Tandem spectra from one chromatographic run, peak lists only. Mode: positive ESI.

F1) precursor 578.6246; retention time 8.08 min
strong (>30%): 578.6298
medium (5-30%): 99.0849 135.1167 142.9531 155.0225 185.1000 270.3170 273.2893 275.1212 324.3680 326.3786 576.5836 576.6516
weak (<5%): 123.0819 171.0632 189.1070 298.3123 323.2585 329.7553 340.3957 352.3922 405.0578

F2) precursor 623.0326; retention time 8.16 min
strong (>30%): 477.9902 540.0068 558.0175 623.0323
medium (5-30%): 125.9933 269.9371 289.9431 291.9380 331.9532 351.9594 373.9642 393.9711 413.9766 415.9740 455.9867 457.9821 475.9934 541.0076 620.7054
weak (<5%): 290.9283 395.9673 559.0172

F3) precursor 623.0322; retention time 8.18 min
strong (>30%): 477.9897 540.0059 558.0179 623.0327
medium (5-30%): 289.9434 331.9544 351.9593 373.9645 393.9700 395.9651 413.9778 415.9720 455.9873 457.9804 475.9942 541.0069 620.7058
weak (<5%): 269.9382 290.9274 311.9480 353.9563 478.9883

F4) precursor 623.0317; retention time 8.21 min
strong (>30%): 477.9887 540.0057 558.0162 623.0315
medium (5-30%): 289.9420 331.9535 351.9608 353.9557 393.9679 395.9673 413.9759 415.9725 455.9863 457.9854 475.9926 541.0074 620.7051
weak (<5%): 269.9384 329.9596 373.9641 478.9848 559.0198

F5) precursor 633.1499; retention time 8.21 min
strong (>30%): 633.1503
medium (5-30%): 357.0669
weak (<5%): 167.0559 223.0649 224.0652 225.0597 226.0435 227.0428 285.0103 286.0094 287.0061 299.0599 300.0632 301.0590 355.0721 356.0686 358.0659 359.0259 359.0652 360.0298 361.0264 373.1003

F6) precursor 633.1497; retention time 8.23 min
strong (>30%): 633.1506
medium (5-30%): 223.0639 225.0473 285.0097 287.0102 299.0629 300.0637 301.0610 355.0701 356.0708 357.0688
weak (<5%): 167.0582 224.0637 226.0521 227.0417 286.0096 303.0186 305.0188 358.0676 360.0243 361.0258 373.0935

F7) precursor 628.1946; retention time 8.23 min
strong (>30%): 223.0641 225.0449 285.0099 299.0614 355.0686 356.0712 359.0268
medium (5-30%): 167.0568 224.0649 226.0428 281.0504 286.0090 287.0045 300.0621 301.0598 303.0198 357.0646 358.0658 360.0283 371.0945 373.0799 429.0896

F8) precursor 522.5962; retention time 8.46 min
strong (>30%): 522.5966
medium (5-30%): 223.0633 225.0446 267.2772 268.3033 299.0606 520.5844
weak (<5%): 167.0572 181.1668 184.8911 215.0252 239.2366 270.3169 281.0490 285.0076 296.3500 300.0582 301.0558 341.3909 359.0403 506.5646 520.6481

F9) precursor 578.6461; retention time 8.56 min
strong (>30%): 179.1804 239.2372 268.2778 268.2999 270.3141 282.2812 296.3310 300.3265 324.3646 326.3416 326.3780 576.6420
medium (5-30%): 110.1077 123.1208 222.1220 235.1022 314.2123 323.3255 327.3931 340.3959 562.6416 575.4888

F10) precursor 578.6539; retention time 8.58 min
strong (>30%): 578.6534
medium (5-30%): 109.1015 239.2326 267.2631 270.3158 284.3250 300.3240 324.3573 326.3835 562.6328 576.6343
weak (<5%): 119.0887 125.0576 252.2139 256.2983 279.1328 282.3078 285.3259 295.3062 296.3294 297.2552 352.3931

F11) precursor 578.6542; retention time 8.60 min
strong (>30%): 578.6492
medium (5-30%): 239.2435 267.2690 270.3157 271.3199 296.3255 326.3741 352.4017 562.6333 576.6543
weak (<5%): 109.1031 150.0516 157.1037 222.2239 268.2998 269.3151 284.3334 295.2973 300.3271 310.3502 323.3430 563.6103

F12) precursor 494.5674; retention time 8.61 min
strong (>30%): 494.5620
medium (5-30%): 270.3136 338.3753 492.5490
weak (<5%): 95.0908 187.2267 299.1121 300.3231 316.7900 352.3569 437.3347 441.8485 455.3599

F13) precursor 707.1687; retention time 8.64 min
strong (>30%): 707.1692
medium (5-30%): 299.0618 355.0686 356.0707 357.0688 361.0270
weak (<5%): 167.0536 223.0641 224.0666 225.0447 285.0104 286.0118 287.0072 300.0637 301.0605 358.0669 359.0278 360.0307 362.0263 373.0961 430.0874 431.0883

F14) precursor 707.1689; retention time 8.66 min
strong (>30%): 707.1703
medium (5-30%): 223.0623 299.0593 300.0642 301.0557 355.0705 356.0663 357.0695 361.0276
weak (<5%): 167.0549 184.0682 224.0639 225.0475 226.0441 285.0053 286.0099 287.0097 358.0679 359.0321 360.0267 373.0950 375.0804

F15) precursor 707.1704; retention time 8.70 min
strong (>30%): 707.1713
medium (5-30%): 119.0833 149.1337 150.0673 184.0721 223.0605 225.0432 236.1520 265.2530 285.0070 299.0661 301.0506 303.2310 355.0658 357.0648 358.0720 359.0246 360.0193 361.0273 372.1007 373.1034 551.3317

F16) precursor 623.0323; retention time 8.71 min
strong (>30%): 477.9890 540.0062 558.0173 620.7056 623.0319
medium (5-30%): 287.9464 289.9436 331.9547 351.9599 393.9704 413.9773 415.9718 455.9875 457.9857 475.9932 478.9860 541.0078
weak (<5%): 269.9373 291.9413 329.9581 353.9549 395.9652

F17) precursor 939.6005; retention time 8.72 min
strong (>30%): 939.6004
medium (5-30%): 157.0860 169.1057 239.2398 243.1670 263.2357 293.2124 313.2712 317.1964 329.0026 342.7747 437.3624 478.3841 505.3522 517.3260 551.5162 557.3752 600.4962 683.6205 796.5739 807.6001 809.6299

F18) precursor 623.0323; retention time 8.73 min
strong (>30%): 477.9899 540.0063 558.0178 620.7050 623.0327
medium (5-30%): 289.9443 331.9539 351.9595 393.9699 395.9646 413.9763 415.9716 455.9872 457.9839 475.9917 541.0095
weak (<5%): 287.9484 291.9371 311.9446 353.9541 373.9632 478.9867

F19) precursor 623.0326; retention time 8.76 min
strong (>30%): 477.9895 540.0052 620.7056 623.0315
medium (5-30%): 289.9449 331.9544 351.9583 393.9711 413.9762 415.9709 455.9884 457.9863 475.9922 541.0090 558.0164
weak (<5%): 287.9483 333.9488 353.9546 373.9630 395.9659 478.9962 559.0161

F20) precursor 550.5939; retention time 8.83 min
strong (>30%): 550.5974
medium (5-30%): 223.0647 267.2727 284.3299 296.3307 299.0627 356.0688 494.0008 534.5836 548.6209
weak (<5%): 239.0928 268.2699 282.3111 285.3338 296.2526 297.3335 298.3063 313.2857 355.0726 356.3875 359.0283 548.5583

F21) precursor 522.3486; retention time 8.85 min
strong (>30%): 267.2735 268.2978 270.3168 309.1000 310.1130 365.1704 366.1678 520.5837
medium (5-30%): 109.1034 239.2113 242.2814 243.0623 268.2643 296.3293 328.1063 328.3634 488.4465 501.3037 503.2935 506.5637 519.5648 520.2408

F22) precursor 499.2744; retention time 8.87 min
strong (>30%): 499.2756
medium (5-30%): 115.0776 184.0745 300.3246 327.3463 338.3808 408.4454 496.5685
weak (<5%): 154.1255 268.3106 311.1121 324.3167 354.3978 429.7996 447.3960 495.5751 496.5328 497.5490

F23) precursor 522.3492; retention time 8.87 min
strong (>30%): 239.2375 256.3027 267.2738 268.2962 270.3135 282.3169 296.3274 328.3521 520.5771
medium (5-30%): 97.1052 125.0781 143.1234 181.0866 253.0349 255.0601 297.3388 310.1126 353.3550 368.3920 370.4085 371.1623 506.5673

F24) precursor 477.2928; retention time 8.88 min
strong (>30%): 253.0432 309.1020
medium (5-30%): 147.1183 177.0107 251.0565 254.0478 256.2859 271.0524 310.1158 340.3873 365.1650
weak (<5%): 149.0686 161.0894 169.0629 177.0963 195.0231 197.1695 252.9988 284.3278 309.0396 430.2482 434.4502

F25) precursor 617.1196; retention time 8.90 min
strong (>30%): 540.0033 617.1145
medium (5-30%): 180.1463 202.0033 223.0619 225.0412 225.0694 226.0441 247.9325 299.0606 300.0617 301.0615 331.9476 342.2812 351.9597 355.0688 393.9809 413.9853 415.9716 475.9827 477.9935 558.0061

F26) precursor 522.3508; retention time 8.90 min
strong (>30%): 239.2403 267.2659 268.2964 270.3146 370.4011 520.5812
medium (5-30%): 114.0929 147.1183 211.2051 224.0638 242.2898 245.2776 259.1244 272.2925 283.2999 284.3552 296.3343 328.3559 423.2363 439.8408 463.4711 519.3403

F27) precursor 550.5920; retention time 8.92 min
strong (>30%): 550.5940
medium (5-30%): 267.2666 284.3334 296.3271
weak (<5%): 211.0863 211.2079 240.2653 249.2168 268.2739 282.3232 285.9547 286.3426 297.3318 298.3073 300.3253 356.3877 493.9961 534.6001 535.6096 548.0451 548.5771 548.6156

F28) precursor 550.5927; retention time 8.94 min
strong (>30%): 550.5919
medium (5-30%): 267.2687 284.3271 296.3294 534.5959 548.6110
weak (<5%): 97.1040 161.0967 242.2758 268.2703 270.3105 282.2685 282.3153 297.3155 297.3323 298.3105 300.3167 355.0648 356.3870 535.6097 548.0573 548.5576

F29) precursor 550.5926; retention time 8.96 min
strong (>30%): 296.3307 550.5954
medium (5-30%): 267.2664 297.3352 534.5867 548.6193
weak (<5%): 121.0958 123.1115 137.1394 149.0993 242.2842 256.2993 268.2733 282.2775 282.3169 284.3336 298.3082 300.3260 324.3520 356.3882 357.3888 548.0485

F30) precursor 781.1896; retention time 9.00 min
strong (>30%): 781.1881
medium (5-30%): 184.0726 223.0638 299.0601 300.0609 301.0605 355.0681 356.0703 357.0676 359.0264 361.0259
weak (<5%): 167.0555 207.9998 224.0633 285.0093 287.0067 358.0700 360.0285 371.1040 372.1006 373.0951 431.0868

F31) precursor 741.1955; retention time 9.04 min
strong (>30%): 167.0573 299.0610 359.0274
medium (5-30%): 149.0441 168.0596 225.0426 226.0409 239.0940 281.0492 285.0085 300.0620 301.0581 341.0114 344.9719 346.9765 355.0680 360.0277 361.0233 415.0366 417.0425
weak (<5%): 416.0367 429.0913

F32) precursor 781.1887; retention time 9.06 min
strong (>30%): 184.0732 781.1898
medium (5-30%): 167.0558 208.0006 223.0633 224.0641 225.0629 287.0157 299.0644 300.0640 301.0602 303.0228 355.0736 356.0740 357.0661 359.0282
weak (<5%): 239.0969 285.0077 358.0718 359.0688 360.0285 363.0170

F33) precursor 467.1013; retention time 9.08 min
strong (>30%): 467.1009
weak (<5%): 156.1794 169.0547 236.1574 298.3442 340.3546 343.0038 360.0204 362.0292 464.5045 465.2741 465.5199

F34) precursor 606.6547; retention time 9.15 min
strong (>30%): 606.6545
medium (5-30%): 267.2671 296.3388 323.3296 340.3889 352.3942
weak (<5%): 97.1023 125.1361 181.1214 270.3132 282.3099 284.3318 297.3318 313.2752 326.3734 338.3745 354.3687 433.3038 590.6696 591.6710 604.6409 604.6772

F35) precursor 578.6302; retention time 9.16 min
strong (>30%): 578.6266
medium (5-30%): 239.2394 268.2963 270.3206 282.2778 282.3105 296.3292 300.3279 326.3763 576.6361
weak (<5%): 107.0801 249.2610 284.3289 299.3059 301.3295 323.3280 324.3608 340.3962 352.3925 413.1972 562.6358 563.6367

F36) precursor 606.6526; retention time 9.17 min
strong (>30%): 606.6507
medium (5-30%): 267.2690 296.3308 323.3299 352.3905
weak (<5%): 169.1629 282.3146 284.3079 298.3379 324.3312 328.3641 340.4007 353.3946 356.3787 357.3614 400.4172 433.3021 590.6569 603.4828 603.5256 604.4522 604.6421

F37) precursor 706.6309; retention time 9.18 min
strong (>30%): 706.6332
medium (5-30%): 109.1027 300.3249 663.4578 703.5763
weak (<5%): 147.1123 151.0905 185.1305 193.0771 195.0924 227.1400 249.1460 301.0458 495.2654 496.2656 497.2725 605.5296 607.3871 608.3821 704.4738 704.5849 704.7184

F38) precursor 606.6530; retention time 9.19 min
strong (>30%): 606.6531
medium (5-30%): 267.2680 296.3343 323.3325 352.3900 604.6636
weak (<5%): 179.1442 268.2691 268.3043 270.1849 284.3325 285.3174 298.3174 324.3661 326.3778 339.3792 340.3849 354.4031 355.3600 356.3947 507.3880 590.6452

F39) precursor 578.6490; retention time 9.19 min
strong (>30%): 300.3270 576.6454
medium (5-30%): 97.0999 167.0562 267.2636 268.3023 270.2756 270.3114 271.3222 284.3330 295.3020 296.3327 297.3302 301.3253 310.3148 324.3619 326.3440 326.3723 338.3708 351.3711 562.6234 563.6442

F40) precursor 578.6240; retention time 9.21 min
strong (>30%): 300.3260 578.6316
medium (5-30%): 284.3298 301.3321 324.3606 326.3733 576.6396
weak (<5%): 97.1056 239.2397 268.3131 270.3117 271.3008 281.2917 282.2820 296.3272 310.3105 324.2814 340.3915 352.3897 562.6027 576.4260 576.5898

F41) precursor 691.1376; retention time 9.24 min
strong (>30%): 691.1371
medium (5-30%): 223.0632 299.0638 301.0606 355.0708 357.0697
weak (<5%): 162.1423 177.1271 224.0610 225.0533 226.0626 227.0365 283.0432 285.0083 300.0658 356.0708 359.0445 360.0280 361.0220 371.0987 375.0781 688.5776

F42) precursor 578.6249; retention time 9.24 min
strong (>30%): 578.6282
medium (5-30%): 267.2701 268.2959 270.3178 300.3261 301.3275 576.6387
weak (<5%): 95.0909 139.1497 149.0572 270.2866 284.3269 296.3322 298.3067 310.3229 324.3612 326.3813 352.3911 454.9000 562.6240 575.4251 576.5989

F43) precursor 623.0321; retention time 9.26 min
strong (>30%): 477.9897 540.0048 558.0168 620.7070 623.0313
medium (5-30%): 331.9534 351.9597 353.9565 373.9620 393.9688 413.9767 415.9741 455.9852 457.9807 475.9926 541.0081
weak (<5%): 287.9445 289.9378 333.9482 391.9761 478.9876 559.0175

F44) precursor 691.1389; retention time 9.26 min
strong (>30%): 691.1390
medium (5-30%): 223.0663 225.0422 285.0059 299.0598 300.0585 301.0589 357.0642 358.0730 689.4937
weak (<5%): 224.0617 226.0433 227.0339 302.0583 328.3539 355.0723 356.0713 359.0361 371.1058 431.0834 573.4924 575.5005

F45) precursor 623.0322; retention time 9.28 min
strong (>30%): 477.9879 540.0053 558.0183 620.7062 623.0344
medium (5-30%): 289.9441 291.9398 311.9477 329.9553 331.9525 351.9604 353.9556 393.9701 395.9631 411.9794 413.9753 415.9720 455.9867 457.9836 475.9936 478.9904 541.0090

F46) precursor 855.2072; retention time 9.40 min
strong (>30%): 855.2076
medium (5-30%): 299.0637 355.0701 356.0692 357.0687 359.0286 361.0246 373.0968
weak (<5%): 223.0653 224.0624 225.0433 225.0600 285.0113 300.0620 301.0590 358.0668 360.0289 371.1028 372.1030 374.0905 429.0873 431.0861

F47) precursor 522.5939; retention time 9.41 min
strong (>30%): 522.5938
medium (5-30%): 267.2650 268.2978 270.3156 282.3134
weak (<5%): 167.0591 173.1132 225.0454 228.2800 239.2424 256.3002 257.2646 284.3311 286.3106 296.3250 300.3111 300.3458 308.3307 328.3526 506.5657 520.5149 520.5732

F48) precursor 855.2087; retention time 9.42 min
strong (>30%): 855.2051
medium (5-30%): 285.0092 299.0621 355.0690 356.0692 357.0674 359.0277 371.0994
weak (<5%): 167.0557 223.0634 225.0451 286.0089 300.0605 301.0589 358.0682 360.0272 361.0257 372.1014 373.0936 429.0884 430.0900 431.0842

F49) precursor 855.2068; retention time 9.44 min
strong (>30%): 855.2107
medium (5-30%): 167.0546 223.0628 285.0137 299.0620 355.0685 356.0674 357.0724 358.0725 359.0346 360.0328 361.0235 372.1072
weak (<5%): 225.0394 225.0623 302.0574 363.0140 371.1021 373.0846 375.0799 431.0932 447.1143

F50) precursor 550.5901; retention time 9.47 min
strong (>30%): 550.5945
medium (5-30%): 267.2684 296.3276 297.3367 356.3863 534.6053 548.6134
weak (<5%): 123.1158 225.0322 228.2608 270.3112 282.2841 284.3005 284.3302 299.3494 300.3323 316.9900 338.3747 339.3789 508.5421 534.5536 548.7623

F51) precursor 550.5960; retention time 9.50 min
strong (>30%): 550.5946
medium (5-30%): 267.2652 284.3280 296.3295 300.3305 356.3856 508.5527 509.5477 548.6166
weak (<5%): 155.0878 226.2511 228.2740 242.2912 265.2353 268.2672 268.3044 270.3075 282.2826 282.3336 297.3250 357.3927 534.6138

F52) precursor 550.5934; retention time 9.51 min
strong (>30%): 550.5919
medium (5-30%): 267.2667 268.2752 284.3291 296.3300 356.3857 548.6057
weak (<5%): 97.1071 121.0974 181.0497 203.0842 240.2709 271.3247 286.3359 297.3322 298.3085 298.3483 300.2639 300.3272 508.5393 534.5862 548.3682

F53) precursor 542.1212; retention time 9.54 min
strong (>30%): 542.1199
medium (5-30%): 538.6154 539.6210
weak (<5%): 168.0541 169.0535 241.1002 256.2673 269.0007 282.2818 283.2790 299.0633 300.0588 300.3266 301.0620 301.3278 302.0664 303.0611 312.2960 346.9711 347.9871 540.5334

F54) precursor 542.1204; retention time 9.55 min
strong (>30%): 542.1213
medium (5-30%): 539.6230
weak (<5%): 167.0575 168.0554 241.0952 300.0585 300.3240 301.0612 301.3281 302.0590 345.9802 538.6205

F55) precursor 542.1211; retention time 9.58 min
strong (>30%): 542.1222
medium (5-30%): 283.2707 300.3272 301.3287 302.0558 538.6205 539.6158
weak (<5%): 167.0547 169.0540 256.2664 282.3101 284.0522 284.2922 285.3381 286.3379 298.3222 300.0594 302.3236 346.9780 347.9781 522.5259 540.5556

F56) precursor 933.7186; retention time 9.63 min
strong (>30%): 335.2164 653.4725 845.6312 846.6377 915.7070 933.7242
medium (5-30%): 235.1330 247.1327 317.2017 473.2859 485.3613 513.3617 569.3759 621.4755 680.5014 681.5032 764.6033 765.6075 793.5951 846.5844 847.6373 916.7125

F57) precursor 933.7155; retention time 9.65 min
strong (>30%): 485.3578 653.4762 845.6254 846.6258 915.6992 916.7106 933.7134
medium (5-30%): 335.2159 473.2826 513.3558 529.3538 635.4739 654.4760 680.4917 681.4958 764.5856 765.5925 781.5930 793.5861 794.6014 847.6336 917.6972

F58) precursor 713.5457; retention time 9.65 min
strong (>30%): 433.3103 713.5455
medium (5-30%): 105.0729 109.1016 123.1183 191.1858 209.1143 355.0653 419.3637 432.5218 433.2542 434.3079 435.3138 437.2061 500.3960 500.4395 711.4838
weak (<5%): 124.1195 236.1466 369.2263 461.2144 593.3428

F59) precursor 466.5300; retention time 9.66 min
strong (>30%): 466.5338
medium (5-30%): 206.1927 356.3917
weak (<5%): 98.1031 156.1764 207.1420 211.0787 226.2509 230.2394 256.2983 282.3169 287.1741 312.3606 340.3327 397.3127 406.4395

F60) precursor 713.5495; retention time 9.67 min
strong (>30%): 433.3039
medium (5-30%): 434.3118 713.5559
weak (<5%): 97.0308 107.0672 135.0650 150.1330 160.9569 268.2148 317.2055 393.3156 427.3633 433.2322 433.3799 434.2745 435.3147 461.2114 474.3889 496.2927 631.5680 710.5927 711.4771

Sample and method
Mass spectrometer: maXis
Sample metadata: run type: blank; method: C18 reverse phase, ESI positive, maXis Q-TOF
Study: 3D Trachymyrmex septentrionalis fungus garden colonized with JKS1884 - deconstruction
